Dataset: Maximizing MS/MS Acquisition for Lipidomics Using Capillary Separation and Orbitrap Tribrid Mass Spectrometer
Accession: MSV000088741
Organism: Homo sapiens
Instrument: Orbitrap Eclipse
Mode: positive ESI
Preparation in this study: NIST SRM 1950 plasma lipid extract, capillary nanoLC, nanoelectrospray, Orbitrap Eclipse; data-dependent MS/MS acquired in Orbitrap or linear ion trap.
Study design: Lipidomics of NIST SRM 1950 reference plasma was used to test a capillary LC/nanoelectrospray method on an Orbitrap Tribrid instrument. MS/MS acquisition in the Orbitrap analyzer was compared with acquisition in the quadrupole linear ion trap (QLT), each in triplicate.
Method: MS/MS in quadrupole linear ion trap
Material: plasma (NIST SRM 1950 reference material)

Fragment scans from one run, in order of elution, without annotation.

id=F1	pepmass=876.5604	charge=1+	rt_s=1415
#Mass | Abund %
693.604 | 23
608.512 | 20
599.570 | 47
576.096 | 14
450.330 | 31
449.349 | 27
328.402 | 18
313.233 | 33
287.005 | 29
184.172 | 100
//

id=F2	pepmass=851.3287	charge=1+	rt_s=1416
#Mass | Abund %
756.225 | 25
668.521 | 69
356.130 | 42
355.007 | 39
312.232 | 35
283.074 | 44
185.147 | 20
184.045 | 100
124.900 | 14
83.022 | 15
//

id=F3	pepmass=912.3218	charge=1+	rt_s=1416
#Mass | Abund %
810.309 | 100
795.446 | 39
762.604 | 38
671.632 | 59
658.379 | 44
652.449 | 39
607.994 | 55
573.473 | 52
496.847 | 45
356.815 | 46
//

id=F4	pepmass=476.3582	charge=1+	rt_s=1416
#Mass | Abund %
381.289 | 47
369.155 | 79
299.051 | 88
295.162 | 76
280.984 | 16
239.100 | 100
225.021 | 87
221.070 | 76
167.050 | 51
148.986 | 47
//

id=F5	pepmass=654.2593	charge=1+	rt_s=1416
#Mass | Abund %
637.266 | 74
586.028 | 15
581.283 | 100
553.888 | 43
527.064 | 10
525.112 | 9
469.818 | 24
385.660 | 12
335.199 | 16
186.982 | 8
//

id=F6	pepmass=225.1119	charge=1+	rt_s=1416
#Mass | Abund %
225.109 | 100
197.182 | 2
147.079 | 5
123.036 | 2
105.012 | 25
95.061 | 4
81.102 | 17
79.044 | 7
69.006 | 3
56.931 | 5
//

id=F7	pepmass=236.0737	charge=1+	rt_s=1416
#Mass | Abund %
218.991 | 100
180.040 | 31
179.106 | 12
141.070 | 60
133.083 | 9
105.039 | 13
104.006 | 14
57.930 | 11
57.014 | 33
55.925 | 12
//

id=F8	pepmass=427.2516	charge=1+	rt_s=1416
#Mass | Abund %
203.107 | 100
185.101 | 30
139.145 | 28
121.133 | 12
71.029 | 15
57.035 | 10
//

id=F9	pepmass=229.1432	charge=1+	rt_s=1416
#Mass | Abund %
229.143 | 62
150.979 | 8
115.052 | 9
114.067 | 14
108.083 | 9
100.064 | 100
88.125 | 7
83.095 | 4
69.008 | 15
54.898 | 10
//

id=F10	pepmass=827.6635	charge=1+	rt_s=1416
#Mass | Abund %
769.550 | 29
645.570 | 100
623.545 | 7
185.035 | 6
184.051 | 37
146.987 | 17
86.112 | 12
//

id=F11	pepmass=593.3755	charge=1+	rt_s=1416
#Mass | Abund %
575.463 | 6
537.391 | 100
481.225 | 31
431.266 | 22
375.167 | 22
119.035 | 63
//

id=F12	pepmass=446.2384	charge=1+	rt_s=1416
#Mass | Abund %
428.486 | 18
359.978 | 61
358.890 | 22
204.142 | 20
203.072 | 22
167.028 | 11
149.016 | 12
99.005 | 100
91.082 | 18
73.099 | 18
//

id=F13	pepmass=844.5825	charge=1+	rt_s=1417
#Mass | Abund %
785.547 | 29
661.570 | 100
264.232 | 8
184.037 | 31
162.980 | 4
86.067 | 11
//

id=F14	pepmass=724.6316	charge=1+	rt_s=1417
#Mass | Abund %
664.513 | 54
540.477 | 100
184.079 | 79
146.914 | 6
//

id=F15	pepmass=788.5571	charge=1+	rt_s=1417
#Mass | Abund %
648.552 | 34
311.275 | 29
310.307 | 20
293.259 | 38
292.209 | 26
268.337 | 12
267.228 | 13
185.079 | 16
184.015 | 100
81.028 | 13
//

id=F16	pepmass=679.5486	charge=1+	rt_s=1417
#Mass | Abund %
679.539 | 100
661.510 | 8
623.489 | 12
567.947 | 3
567.300 | 15
555.588 | 13
538.374 | 3
511.248 | 15
185.113 | 8
184.112 | 31
//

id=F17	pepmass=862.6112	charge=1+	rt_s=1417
#Mass | Abund %
804.582 | 17
745.473 | 12
621.500 | 21
602.810 | 20
602.431 | 26
601.672 | 8
200.186 | 100
184.094 | 21
170.109 | 13
100.099 | 10
//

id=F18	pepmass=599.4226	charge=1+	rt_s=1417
#Mass | Abund %
313.334 | 47
263.241 | 42
123.101 | 54
121.040 | 33
109.130 | 67
95.111 | 96
93.102 | 37
83.051 | 37
80.996 | 100
67.068 | 61
//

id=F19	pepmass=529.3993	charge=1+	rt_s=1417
#Mass | Abund %
511.460 | 21
184.074 | 100
86.112 | 5
//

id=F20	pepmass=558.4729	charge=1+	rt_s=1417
#Mass | Abund %
398.321 | 100
397.349 | 32
370.306 | 39
369.367 | 15
155.126 | 6
127.113 | 9
81.014 | 6
//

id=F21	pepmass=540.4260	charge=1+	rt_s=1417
#Mass | Abund %
487.586 | 5
340.366 | 100
300.330 | 5
283.255 | 12
123.125 | 20
89.116 | 4
//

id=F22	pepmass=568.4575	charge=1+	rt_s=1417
#Mass | Abund %
515.522 | 4
512.301 | 7
394.440 | 5
368.359 | 100
184.080 | 13
123.070 | 16
109.144 | 5
104.033 | 5
95.036 | 5
81.066 | 5
//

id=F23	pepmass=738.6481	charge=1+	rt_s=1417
#Mass | Abund %
679.571 | 7
597.560 | 100
555.566 | 11
313.370 | 44
184.067 | 24
109.116 | 4
95.107 | 6
//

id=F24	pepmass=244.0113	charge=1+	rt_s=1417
#Mass | Abund %
225.933 | 6
216.018 | 11
187.936 | 10
160.024 | 21
141.054 | 5
123.053 | 5
83.106 | 100
73.031 | 22
56.911 | 5
55.019 | 77
//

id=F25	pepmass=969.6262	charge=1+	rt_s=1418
#Mass | Abund %
718.823 | 10
629.224 | 8
599.801 | 8
568.540 | 100
489.227 | 13
480.765 | 11
355.036 | 8
285.166 | 8
270.039 | 12
184.020 | 16
//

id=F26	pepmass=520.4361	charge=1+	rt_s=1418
#Mass | Abund %
502.359 | 13
184.038 | 100
104.119 | 64
86.025 | 5
//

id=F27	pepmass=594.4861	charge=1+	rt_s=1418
#Mass | Abund %
559.648 | 6
538.400 | 33
482.343 | 9
432.230 | 5
422.187 | 5
376.161 | 10
184.118 | 18
183.794 | 6
119.137 | 23
104.137 | 100
//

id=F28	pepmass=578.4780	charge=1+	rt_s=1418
#Mass | Abund %
561.528 | 22
543.545 | 19
533.971 | 14
507.161 | 21
337.268 | 74
216.082 | 18
184.011 | 100
123.087 | 32
120.919 | 13
97.030 | 16
//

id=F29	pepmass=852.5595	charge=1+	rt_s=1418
#Mass | Abund %
669.560 | 25
610.517 | 5
592.513 | 8
575.534 | 48
570.510 | 29
282.975 | 100
203.102 | 5
185.042 | 16
184.111 | 82
86.052 | 10
//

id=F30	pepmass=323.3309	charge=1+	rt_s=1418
#Mass | Abund %
137.091 | 40
122.942 | 40
109.058 | 72
97.071 | 69
95.030 | 66
85.054 | 79
70.997 | 92
69.003 | 56
67.023 | 40
56.963 | 100
//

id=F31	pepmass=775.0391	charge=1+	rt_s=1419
#Mass | Abund %
715.067 | 92
604.879 | 54
577.880 | 53
541.895 | 81
513.891 | 80
509.928 | 100
482.799 | 58
467.768 | 66
425.755 | 46
184.154 | 89
//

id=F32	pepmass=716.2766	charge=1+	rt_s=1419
#Mass | Abund %
185.035 | 15
184.048 | 100
86.119 | 4
//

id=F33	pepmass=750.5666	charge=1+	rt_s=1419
#Mass | Abund %
690.475 | 83
567.029 | 5
566.541 | 100
566.153 | 5
339.281 | 6
185.117 | 9
184.029 | 52
86.056 | 11
//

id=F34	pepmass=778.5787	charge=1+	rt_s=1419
#Mass | Abund %
719.603 | 41
595.582 | 100
573.577 | 22
184.055 | 11
146.992 | 33
86.107 | 15
//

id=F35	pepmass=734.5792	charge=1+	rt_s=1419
#Mass | Abund %
556.501 | 11
184.077 | 100
//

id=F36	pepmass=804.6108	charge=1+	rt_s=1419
#Mass | Abund %
745.555 | 40
621.539 | 100
599.605 | 25
184.036 | 14
146.972 | 33
86.106 | 15
//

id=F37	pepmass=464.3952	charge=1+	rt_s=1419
#Mass | Abund %
431.133 | 41
361.004 | 100
359.979 | 16
343.233 | 12
342.905 | 12
199.143 | 20
171.178 | 12
149.085 | 16
74.020 | 13
73.044 | 14
//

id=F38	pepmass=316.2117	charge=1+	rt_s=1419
#Mass | Abund %
216.101 | 100
204.137 | 47
203.061 | 30
176.126 | 32
159.037 | 28
140.128 | 34
123.056 | 28
121.004 | 40
81.049 | 40
56.889 | 73
//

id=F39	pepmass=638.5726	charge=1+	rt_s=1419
#Mass | Abund %
620.663 | 32
582.283 | 100
581.127 | 17
526.228 | 32
514.527 | 41
470.140 | 17
184.055 | 32
170.087 | 35
125.108 | 19
97.125 | 17
//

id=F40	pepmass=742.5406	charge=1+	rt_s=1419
#Mass | Abund %
683.570 | 33
570.590 | 62
559.516 | 36
186.112 | 11
185.073 | 25
184.059 | 100
95.116 | 4
86.067 | 10
//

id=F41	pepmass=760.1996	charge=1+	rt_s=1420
#Mass | Abund %
571.573 | 100
570.635 | 10
522.120 | 7
355.074 | 9
299.128 | 7
187.030 | 6
186.024 | 24
185.016 | 24
183.988 | 90
86.089 | 7
//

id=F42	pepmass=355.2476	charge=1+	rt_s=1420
#Mass | Abund %
284.980 | 100
269.162 | 11
267.208 | 11
249.159 | 20
95.024 | 7
91.034 | 70
85.047 | 7
73.053 | 75
71.080 | 8
57.002 | 24
//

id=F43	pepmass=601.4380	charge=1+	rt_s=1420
#Mass | Abund %
545.434 | 15
441.200 | 22
403.280 | 40
347.203 | 100
313.316 | 27
291.116 | 22
123.045 | 16
109.041 | 21
95.052 | 32
81.081 | 33
//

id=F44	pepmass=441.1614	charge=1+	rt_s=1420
#Mass | Abund %
385.099 | 11
381.343 | 32
352.133 | 35
315.216 | 10
265.296 | 11
159.098 | 27
153.035 | 10
99.083 | 100
97.104 | 10
56.940 | 12
//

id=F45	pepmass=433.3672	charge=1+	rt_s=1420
#Mass | Abund %
166.996 | 100
151.069 | 30
148.987 | 50
135.061 | 33
120.098 | 47
119.127 | 96
85.059 | 43
71.051 | 64
68.985 | 31
56.990 | 51
//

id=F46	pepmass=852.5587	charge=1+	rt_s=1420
#Mass | Abund %
670.638 | 45
576.940 | 8
576.508 | 21
571.719 | 14
571.403 | 9
284.056 | 7
283.071 | 65
186.010 | 8
185.041 | 12
184.058 | 100
//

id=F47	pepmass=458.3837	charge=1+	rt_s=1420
#Mass | Abund %
402.217 | 53
308.276 | 85
203.116 | 47
199.076 | 23
181.123 | 55
153.071 | 25
139.137 | 21
127.022 | 100
109.058 | 26
88.061 | 24
//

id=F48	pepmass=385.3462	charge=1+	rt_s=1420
#Mass | Abund %
299.069 | 25
295.142 | 14
239.108 | 42
226.968 | 18
225.132 | 100
221.098 | 44
166.981 | 18
149.020 | 19
91.029 | 17
73.059 | 17
//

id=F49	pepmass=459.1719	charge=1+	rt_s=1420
#Mass | Abund %
383.327 | 98
300.115 | 26
240.063 | 27
239.004 | 20
226.140 | 20
225.012 | 23
222.064 | 17
221.061 | 18
159.013 | 100
149.051 | 19
//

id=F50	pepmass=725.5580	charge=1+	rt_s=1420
#Mass | Abund %
668.101 | 4
667.586 | 31
667.165 | 5
666.553 | 6
543.563 | 38
542.495 | 5
184.965 | 13
184.053 | 100
146.952 | 7
85.976 | 8
//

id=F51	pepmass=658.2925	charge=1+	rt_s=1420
#Mass | Abund %
599.445 | 14
550.781 | 15
483.993 | 14
420.375 | 17
419.851 | 65
376.071 | 100
183.998 | 18
177.081 | 13
133.033 | 22
111.097 | 14
//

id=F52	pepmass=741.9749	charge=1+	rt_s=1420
#Mass | Abund %
682.533 | 14
570.550 | 8
558.513 | 19
286.175 | 5
185.041 | 14
184.087 | 100
//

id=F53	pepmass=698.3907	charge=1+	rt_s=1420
#Mass | Abund %
369.077 | 46
298.987 | 52
295.153 | 55
264.305 | 29
239.017 | 100
225.009 | 80
221.106 | 61
167.016 | 29
149.008 | 36
119.050 | 54
//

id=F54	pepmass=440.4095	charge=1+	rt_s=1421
#Mass | Abund %
440.404 | 100
423.389 | 7
370.834 | 13
340.314 | 54
300.175 | 9
133.163 | 12
110.996 | 9
95.123 | 10
89.098 | 8
56.966 | 8
//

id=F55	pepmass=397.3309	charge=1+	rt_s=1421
#Mass | Abund %
380.456 | 42
356.944 | 25
156.054 | 36
155.162 | 24
127.073 | 48
95.026 | 39
85.065 | 41
81.093 | 45
70.955 | 72
56.951 | 100
//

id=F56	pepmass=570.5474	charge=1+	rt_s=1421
#Mass | Abund %
514.483 | 22
163.165 | 32
153.183 | 42
149.176 | 100
139.181 | 21
//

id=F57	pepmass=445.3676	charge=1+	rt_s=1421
#Mass | Abund %
359.003 | 94
341.011 | 20
204.166 | 62
203.094 | 100
185.137 | 28
149.021 | 17
139.075 | 21
91.028 | 22
73.073 | 26
71.021 | 18
//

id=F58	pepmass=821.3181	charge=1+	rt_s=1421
#Mass | Abund %
762.483 | 9
589.994 | 7
545.947 | 12
522.016 | 6
185.052 | 7
184.130 | 59
130.059 | 16
87.051 | 9
86.003 | 100
84.042 | 8
//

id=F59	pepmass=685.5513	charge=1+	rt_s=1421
#Mass | Abund %
571.069 | 5
570.607 | 100
430.101 | 6
358.914 | 5
272.278 | 9
225.135 | 4
184.035 | 13
//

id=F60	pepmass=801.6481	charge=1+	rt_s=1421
#Mass | Abund %
743.531 | 18
619.501 | 61
597.626 | 4
184.968 | 16
184.034 | 100
146.975 | 11
86.072 | 13
//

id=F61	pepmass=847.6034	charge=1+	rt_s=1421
#Mass | Abund %
666.652 | 13
572.636 | 16
185.107 | 7
183.992 | 100
86.085 | 13
//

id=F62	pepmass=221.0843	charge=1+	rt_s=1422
#Mass | Abund %
208.997 | 8
177.100 | 9
149.038 | 100
95.110 | 5
93.014 | 9
91.091 | 16
75.001 | 7
73.976 | 4
72.977 | 15
57.007 | 4
//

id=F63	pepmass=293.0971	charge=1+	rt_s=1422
#Mass | Abund %
197.073 | 9
149.046 | 35
123.020 | 100
109.066 | 9
101.044 | 70
81.039 | 7
70.994 | 11
69.061 | 7
59.007 | 14
56.970 | 18
//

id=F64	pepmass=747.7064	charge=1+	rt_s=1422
#Mass | Abund %
186.064 | 15
185.030 | 22
184.005 | 100
//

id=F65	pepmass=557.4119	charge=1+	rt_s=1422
#Mass | Abund %
501.334 | 63
475.263 | 25
445.338 | 100
419.291 | 32
389.257 | 8
//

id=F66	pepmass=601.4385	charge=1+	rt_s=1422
#Mass | Abund %
442.403 | 30
404.319 | 34
348.191 | 100
347.091 | 59
314.204 | 19
109.096 | 27
95.046 | 36
81.079 | 37
69.057 | 27
66.941 | 27
//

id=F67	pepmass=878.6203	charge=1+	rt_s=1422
#Mass | Abund %
601.568 | 100
536.633 | 17
536.297 | 20
518.589 | 51
506.447 | 19
306.042 | 67
264.258 | 82
252.288 | 24
183.958 | 47
86.072 | 16
//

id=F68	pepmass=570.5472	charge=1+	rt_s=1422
#Mass | Abund %
273.405 | 47
272.438 | 48
225.369 | 48
109.370 | 58
97.395 | 43
95.440 | 100
85.457 | 52
83.453 | 50
81.497 | 58
71.521 | 56
//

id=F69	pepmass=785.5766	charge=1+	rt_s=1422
#Mass | Abund %
186.042 | 27
185.034 | 39
184.010 | 100
86.089 | 6
//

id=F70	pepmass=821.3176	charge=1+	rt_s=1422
#Mass | Abund %
639.567 | 4
184.125 | 100
130.036 | 6
87.072 | 10
86.055 | 46
//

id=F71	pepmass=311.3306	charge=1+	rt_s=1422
#Mass | Abund %
238.979 | 100
225.065 | 46
221.071 | 80
97.056 | 10
91.014 | 19
73.043 | 14
71.062 | 15
69.025 | 24
56.989 | 23
54.931 | 11
//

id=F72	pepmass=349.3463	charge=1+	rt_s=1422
#Mass | Abund %
223.159 | 54
149.055 | 34
147.092 | 100
109.150 | 30
97.099 | 34
83.105 | 46
81.001 | 46
71.032 | 35
68.938 | 31
56.951 | 80
//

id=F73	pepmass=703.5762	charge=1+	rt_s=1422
#Mass | Abund %
186.081 | 11
185.062 | 29
183.989 | 100
//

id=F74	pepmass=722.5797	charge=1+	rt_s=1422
#Mass | Abund %
186.100 | 23
184.970 | 30
184.153 | 100
86.067 | 5
//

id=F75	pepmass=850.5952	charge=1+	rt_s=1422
#Mass | Abund %
282.985 | 12
186.010 | 7
185.025 | 18
184.089 | 100
86.109 | 7
//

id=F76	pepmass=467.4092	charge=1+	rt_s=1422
#Mass | Abund %
467.410 | 100
211.178 | 16
183.107 | 15
123.114 | 13
109.138 | 27
95.116 | 36
85.116 | 22
83.113 | 14
71.021 | 29
57.004 | 20
//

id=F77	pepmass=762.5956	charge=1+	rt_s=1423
#Mass | Abund %
762.602 | 4
621.525 | 5
573.605 | 100
572.598 | 30
571.601 | 38
185.047 | 5
184.091 | 30
//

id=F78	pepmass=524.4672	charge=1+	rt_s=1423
#Mass | Abund %
506.357 | 18
368.399 | 52
341.308 | 4
311.333 | 5
184.011 | 100
123.080 | 8
104.078 | 70
86.074 | 7
//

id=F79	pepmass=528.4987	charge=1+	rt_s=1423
#Mass | Abund %
510.553 | 19
493.402 | 9
472.243 | 23
416.157 | 9
345.285 | 7
184.141 | 100
104.083 | 66
86.075 | 25
85.085 | 7
57.028 | 7
//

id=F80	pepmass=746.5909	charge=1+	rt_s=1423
#Mass | Abund %
185.999 | 14
184.981 | 33
184.134 | 100
//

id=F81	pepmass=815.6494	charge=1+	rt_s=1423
#Mass | Abund %
570.572 | 35
185.110 | 6
184.045 | 77
74.095 | 100
//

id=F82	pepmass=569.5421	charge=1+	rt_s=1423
#Mass | Abund %
513.450 | 21
457.360 | 25
271.289 | 100
253.279 | 31
225.227 | 90
149.185 | 25
135.159 | 51
121.124 | 48
109.130 | 76
93.109 | 15
//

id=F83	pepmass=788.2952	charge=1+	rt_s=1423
#Mass | Abund %
729.502 | 11
571.802 | 7
310.371 | 43
292.300 | 32
267.204 | 39
184.097 | 100
95.036 | 12
86.078 | 6
83.102 | 8
81.043 | 10
//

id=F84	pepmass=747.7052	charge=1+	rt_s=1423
#Mass | Abund %
187.080 | 4
186.116 | 20
185.058 | 28
184.108 | 100
86.119 | 5
//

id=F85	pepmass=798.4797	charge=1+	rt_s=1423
#Mass | Abund %
644.551 | 12
570.582 | 22
509.305 | 11
453.141 | 8
346.231 | 16
299.359 | 14
285.019 | 25
228.878 | 13
184.845 | 9
184.067 | 100
//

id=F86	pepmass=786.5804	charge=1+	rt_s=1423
#Mass | Abund %
198.970 | 8
186.102 | 14
185.013 | 13
184.017 | 100
86.119 | 7
//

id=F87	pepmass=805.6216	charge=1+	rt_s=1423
#Mass | Abund %
746.520 | 12
622.588 | 41
621.471 | 4
600.591 | 9
184.981 | 6
184.100 | 100
146.945 | 13
86.061 | 21
//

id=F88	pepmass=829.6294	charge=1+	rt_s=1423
#Mass | Abund %
770.550 | 5
646.557 | 19
570.590 | 26
184.055 | 100
146.923 | 4
88.052 | 35
86.078 | 7
//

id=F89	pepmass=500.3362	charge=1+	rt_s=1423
#Mass | Abund %
482.429 | 12
444.316 | 4
346.367 | 100
272.342 | 6
154.974 | 19
86.077 | 10
74.073 | 10
//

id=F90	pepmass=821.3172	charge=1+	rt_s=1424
#Mass | Abund %
640.507 | 8
185.081 | 19
184.070 | 100
130.003 | 4
86.956 | 16
86.000 | 39
70.099 | 4
//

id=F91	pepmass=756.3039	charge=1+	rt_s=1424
#Mass | Abund %
496.411 | 7
183.911 | 100
87.094 | 31
//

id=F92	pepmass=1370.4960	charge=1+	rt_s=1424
#Mass | Abund %
677.045 | 75
675.996 | 34
650.075 | 25
648.918 | 48
617.764 | 100
617.114 | 27
616.765 | 66
589.842 | 25
575.780 | 26
533.859 | 22
//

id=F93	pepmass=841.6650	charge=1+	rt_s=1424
#Mass | Abund %
570.585 | 47
507.072 | 4
185.000 | 12
184.005 | 100
125.048 | 4
100.113 | 84
86.088 | 8
82.970 | 15
//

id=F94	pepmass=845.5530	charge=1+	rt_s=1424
#Mass | Abund %
845.565 | 11
662.504 | 21
585.448 | 32
570.610 | 44
283.995 | 14
267.943 | 14
265.295 | 21
264.278 | 12
184.037 | 100
71.094 | 14
//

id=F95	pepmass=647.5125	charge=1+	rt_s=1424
#Mass | Abund %
591.667 | 6
506.579 | 100
488.490 | 99
479.479 | 7
286.306 | 6
280.344 | 11
250.150 | 37
184.029 | 63
123.164 | 6
81.094 | 6
//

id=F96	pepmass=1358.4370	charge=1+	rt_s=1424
#Mass | Abund %
700.421 | 30
675.135 | 48
674.016 | 41
647.894 | 100
647.091 | 41
615.933 | 83
590.758 | 26
587.757 | 38
549.892 | 29
546.825 | 52
//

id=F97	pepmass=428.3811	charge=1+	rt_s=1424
#Mass | Abund %
204.056 | 65
203.095 | 100
186.094 | 18
185.077 | 31
140.075 | 19
139.174 | 36
122.073 | 5
121.115 | 13
71.083 | 20
57.050 | 15
//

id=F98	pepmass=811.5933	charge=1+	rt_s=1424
#Mass | Abund %
186.035 | 21
185.027 | 34
184.119 | 100
86.058 | 5
//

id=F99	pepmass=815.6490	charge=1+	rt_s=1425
#Mass | Abund %
757.447 | 6
633.557 | 16
571.535 | 5
184.050 | 100
86.058 | 7
73.986 | 14
//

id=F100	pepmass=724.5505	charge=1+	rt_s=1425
#Mass | Abund %
706.589 | 17
665.506 | 8
541.516 | 14
346.380 | 47
299.238 | 18
184.033 | 100
154.969 | 5
86.100 | 5
//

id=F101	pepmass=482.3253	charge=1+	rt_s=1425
#Mass | Abund %
464.306 | 12
346.346 | 36
272.232 | 6
211.254 | 5
210.933 | 5
193.007 | 8
184.014 | 100
154.980 | 24
136.924 | 17
95.106 | 5
//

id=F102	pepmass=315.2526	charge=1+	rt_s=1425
#Mass | Abund %
315.254 | 51
203.126 | 86
148.982 | 35
139.113 | 100
121.108 | 52
91.039 | 33
81.041 | 30
71.023 | 40
57.009 | 39
54.941 | 30
//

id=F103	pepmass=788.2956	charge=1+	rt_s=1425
#Mass | Abund %
730.584 | 15
311.376 | 27
310.275 | 20
293.325 | 14
292.201 | 9
268.291 | 29
185.057 | 18
184.093 | 100
109.118 | 7
86.103 | 8
//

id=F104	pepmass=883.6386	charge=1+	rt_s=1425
#Mass | Abund %
865.861 | 5
837.402 | 5
570.715 | 22
524.358 | 5
503.514 | 5
283.053 | 7
267.993 | 5
185.093 | 13
183.981 | 100
86.070 | 13
//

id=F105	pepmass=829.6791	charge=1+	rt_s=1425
#Mass | Abund %
771.550 | 28
647.581 | 100
625.540 | 18
571.506 | 4
570.591 | 18
184.039 | 72
146.942 | 32
88.071 | 6
86.113 | 19
//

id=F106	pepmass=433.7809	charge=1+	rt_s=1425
#Mass | Abund %
284.891 | 69
216.131 | 40
202.111 | 89
193.006 | 25
184.071 | 56
143.129 | 43
123.113 | 100
99.046 | 66
83.989 | 23
80.997 | 42
//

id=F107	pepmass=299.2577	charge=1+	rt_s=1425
#Mass | Abund %
282.307 | 32
123.147 | 28
97.104 | 25
96.072 | 21
94.995 | 24
86.049 | 36
85.048 | 36
71.039 | 60
69.052 | 33
56.960 | 100
//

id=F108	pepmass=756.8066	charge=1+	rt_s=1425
#Mass | Abund %
496.392 | 4
183.829 | 100
126.077 | 5
88.004 | 14
//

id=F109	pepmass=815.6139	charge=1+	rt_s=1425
#Mass | Abund %
570.595 | 42
240.195 | 5
185.099 | 7
184.165 | 60
74.043 | 100
//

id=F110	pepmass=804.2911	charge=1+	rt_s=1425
#Mass | Abund %
746.535 | 26
622.507 | 69
621.523 | 9
600.504 | 13
185.028 | 9
184.054 | 100
146.979 | 24
129.995 | 6
87.116 | 10
86.048 | 61
//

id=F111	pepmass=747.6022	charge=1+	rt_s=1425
#Mass | Abund %
495.263 | 7
186.982 | 8
186.057 | 31
185.049 | 34
184.061 | 100
//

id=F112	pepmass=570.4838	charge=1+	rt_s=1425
#Mass | Abund %
272.757 | 85
97.921 | 71
96.945 | 29
85.945 | 73
84.922 | 39
83.945 | 70
82.993 | 49
81.962 | 100
73.034 | 35
72.083 | 33
//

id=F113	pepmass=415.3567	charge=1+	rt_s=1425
#Mass | Abund %
346.005 | 5
205.101 | 4
191.044 | 7
177.145 | 10
152.123 | 8
151.136 | 24
120.090 | 55
119.061 | 100
111.051 | 6
//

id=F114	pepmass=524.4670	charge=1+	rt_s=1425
#Mass | Abund %
507.383 | 26
369.423 | 100
368.425 | 46
312.279 | 8
185.083 | 32
184.055 | 98
123.069 | 18
105.127 | 22
104.083 | 76
86.004 | 8
//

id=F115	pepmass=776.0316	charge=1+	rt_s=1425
#Mass | Abund %
716.015 | 25
606.029 | 26
578.940 | 24
542.863 | 28
514.844 | 27
510.996 | 33
468.954 | 24
441.803 | 14
426.813 | 13
184.041 | 100
//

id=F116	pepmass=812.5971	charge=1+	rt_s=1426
#Mass | Abund %
186.970 | 7
186.036 | 31
185.101 | 39
184.110 | 100
86.043 | 7
//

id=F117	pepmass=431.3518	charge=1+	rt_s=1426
#Mass | Abund %
403.394 | 13
361.064 | 25
207.065 | 20
193.074 | 18
167.060 | 100
166.074 | 47
165.099 | 56
150.936 | 15
71.021 | 20
56.979 | 18
//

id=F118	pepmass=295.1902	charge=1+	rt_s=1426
#Mass | Abund %
226.989 | 17
225.062 | 100
221.085 | 4
91.021 | 21
72.996 | 21
56.971 | 11
//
